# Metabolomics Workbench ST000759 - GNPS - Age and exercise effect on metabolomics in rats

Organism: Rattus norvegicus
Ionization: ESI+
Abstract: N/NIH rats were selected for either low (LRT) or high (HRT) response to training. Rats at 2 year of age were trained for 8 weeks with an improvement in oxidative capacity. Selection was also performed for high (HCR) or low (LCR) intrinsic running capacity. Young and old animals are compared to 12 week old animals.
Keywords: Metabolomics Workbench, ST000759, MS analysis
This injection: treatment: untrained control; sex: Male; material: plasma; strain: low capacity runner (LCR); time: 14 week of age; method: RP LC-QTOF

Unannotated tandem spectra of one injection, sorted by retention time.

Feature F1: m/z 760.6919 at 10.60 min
88.0789 (56), 88.1127 (551), 184.0721 (999), 185.0764 (41), 758.1359 (30), 760.6863 (530)

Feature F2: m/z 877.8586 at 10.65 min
575.5024 (398), 576.5055 (693), 577.5176 (595), 578.5201 (952), 579.5330 (380), 580.5366 (667), 603.5330 (550), 604.5364 (999), 605.5476 (32), 606.5526 (72), 860.7771 (83)

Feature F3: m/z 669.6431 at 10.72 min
369.3506 (220), 370.3544 (754), 371.3582 (999), 372.3613 (428)

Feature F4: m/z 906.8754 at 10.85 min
575.5009 (37), 576.5029 (129), 577.5151 (329), 578.5224 (68), 579.5239 (86), 603.5318 (207), 604.5367 (775), 605.5411 (999), 606.5529 (456), 607.5582 (724), 608.5679 (346), 609.5706 (382), 631.5671 (48), 632.5660 (150), 633.5756 (362), 889.8109 (60)

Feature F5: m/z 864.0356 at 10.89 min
535.5118 (35), 561.5275 (89), 562.5249 (175), 563.5361 (528), 564.5444 (999), 565.5498 (186), 566.5588 (391), 578.5157 (48), 578.5340 (36), 589.5560 (142), 590.5533 (453), 603.5349 (89), 604.5355 (171), 606.5618 (37), 846.7945 (259)

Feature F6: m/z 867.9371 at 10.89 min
253.2529 (49), 578.6915 (34), 579.5322 (864), 580.5361 (999), 581.9243 (40), 582.1177 (67), 582.4803 (38), 865.0507 (41)

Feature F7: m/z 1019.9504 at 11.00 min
102.1289 (17), 369.3520 (342), 737.6837 (23), 937.8132 (503), 1019.9484 (999)

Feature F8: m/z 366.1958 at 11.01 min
88.1128 (780), 201.0458 (126), 265.1445 (31), 279.0935 (999), 366.1989 (325)

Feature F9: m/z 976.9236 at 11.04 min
88.1136 (136), 100.1136 (7), 973.7044 (7), 973.7954 (7), 976.9155 (999)

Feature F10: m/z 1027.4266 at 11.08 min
633.9234 (119), 634.9322 (873), 635.9366 (74), 760.0128 (111), 902.3538 (29), 1027.4266 (999)

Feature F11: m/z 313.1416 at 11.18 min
84.0896 (40), 91.0554 (738), 102.1328 (111), 105.0287 (38), 127.0829 (41), 139.0832 (43), 149.0237 (999), 205.0872 (355), 222.1221 (49), 240.1321 (34), 255.0604 (47), 295.2224 (50), 296.1943 (152)

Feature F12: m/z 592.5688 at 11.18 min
57.0362 (13), 88.1123 (32), 102.1312 (21), 227.1224 (19), 512.4185 (56), 514.3296 (19), 532.3589 (19), 592.5724 (999)

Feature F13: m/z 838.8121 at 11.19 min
537.5240 (105), 551.5065 (100), 565.5501 (999), 579.5405 (43), 593.5839 (85), 761.5076 (49), 773.5494 (69), 778.6017 (32), 778.6252 (68), 791.5540 (54), 821.8204 (31), 838.8094 (495)

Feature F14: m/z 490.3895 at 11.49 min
83.0873 (47), 88.1130 (81), 100.1132 (505), 102.1295 (34), 149.0289 (19), 317.1052 (28), 370.3515 (29), 391.2838 (59), 455.3324 (53), 473.3073 (24), 473.3181 (26), 473.3702 (17), 490.3849 (999)

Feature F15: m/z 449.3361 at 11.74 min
59.0633 (432), 88.1138 (21), 102.1287 (43), 350.3484 (16), 387.0848 (20), 449.3410 (999)

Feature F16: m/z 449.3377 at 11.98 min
59.0629 (457), 88.1137 (19), 102.1281 (31), 449.3408 (999)

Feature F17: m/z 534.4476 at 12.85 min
88.1133 (367), 102.1276 (54), 143.0168 (61), 143.1179 (58), 144.0187 (45), 144.1146 (34), 145.0128 (98), 329.2195 (49), 330.2191 (55), 331.2142 (182), 397.0414 (114), 413.2692 (42), 427.0907 (33), 439.1283 (123), 474.2783 (51), 499.2375 (92), 517.2275 (87), 517.3300 (32), 517.4155 (999), 534.4450 (867)

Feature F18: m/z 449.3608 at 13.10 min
59.0631 (999), 102.1284 (58)

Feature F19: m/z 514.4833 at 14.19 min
88.1132 (902), 102.1276 (43), 133.0850 (42), 327.1952 (31), 328.2039 (125), 329.2091 (135), 413.2664 (618), 497.3852 (43), 497.4620 (61), 514.4815 (999)

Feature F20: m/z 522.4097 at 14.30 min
86.0969 (33), 88.1140 (62), 132.1384 (999), 145.0486 (55), 163.0580 (42), 325.1136 (119), 522.4114 (260)

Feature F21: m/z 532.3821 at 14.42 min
115.0211 (34), 143.0160 (244), 329.2146 (300), 515.4122 (999), 532.3849 (349)

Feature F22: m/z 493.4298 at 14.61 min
102.1285 (999), 103.1316 (269)

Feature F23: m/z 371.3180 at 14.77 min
59.0634 (611), 88.1133 (999), 89.1163 (94), 101.0599 (152), 102.1289 (506), 103.1288 (60), 111.0453 (326), 123.0800 (74), 129.0546 (749), 147.0659 (205), 241.1801 (252), 250.9924 (175), 251.0217 (93), 259.1933 (249), 266.9995 (174), 268.2617 (314), 270.1429 (97), 284.1621 (155), 284.1940 (211), 310.9338 (104), 311.0222 (156), 311.0567 (91), 311.1243 (182), 353.2069 (159), 354.2242 (62), 354.2535 (97), 354.3770 (152), 355.0632 (69)

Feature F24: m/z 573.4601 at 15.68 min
59.0629 (172), 88.1121 (21), 102.1293 (5), 356.2854 (12), 384.3222 (6), 413.2608 (9), 415.2733 (20), 453.1865 (48), 513.1693 (7), 513.1969 (37), 513.2465 (19), 538.4998 (12), 556.4265 (35), 573.4639 (999)

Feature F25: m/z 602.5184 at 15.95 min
88.1132 (999), 133.0872 (36), 177.1121 (38), 212.1178 (138), 384.3221 (39), 385.3188 (56), 413.2632 (35), 415.2512 (35), 416.2605 (123), 417.2589 (164), 525.2203 (66), 537.2574 (51), 542.2555 (31), 585.4465 (145)

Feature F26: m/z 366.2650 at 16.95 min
88.1132 (619), 201.0458 (93), 279.0929 (999), 366.2640 (152)

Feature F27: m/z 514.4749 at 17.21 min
88.1133 (999), 102.1295 (52), 116.1440 (44), 133.0847 (49), 327.1991 (30), 328.2052 (116), 329.2063 (153), 413.2635 (723), 454.2467 (65), 497.3955 (106), 497.4550 (80)

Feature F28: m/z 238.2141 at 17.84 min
84.0819 (55), 88.1129 (999), 89.1167 (64), 196.1094 (60), 196.1445 (62), 221.1478 (45), 238.2109 (210)

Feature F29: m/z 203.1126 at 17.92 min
82.9988 (999), 101.0096 (720), 111.0055 (49), 143.0193 (131), 143.0552 (885), 161.0641 (34), 203.1137 (360)

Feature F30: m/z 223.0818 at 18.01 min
64.9786 (47), 82.9989 (129), 88.1121 (47), 101.0082 (48), 101.0172 (67), 102.1291 (116), 102.9688 (721), 103.0098 (58), 121.0305 (110), 139.0506 (66), 140.1218 (76), 143.0219 (95), 143.0559 (263), 145.0484 (72), 149.0248 (999), 162.9259 (61), 162.9895 (155), 163.0269 (340), 163.0927 (68), 177.0539 (285), 181.0646 (72), 181.0998 (81), 181.1346 (66), 203.0726 (87), 203.1147 (144), 205.0805 (131), 205.1181 (166), 207.0372 (119)
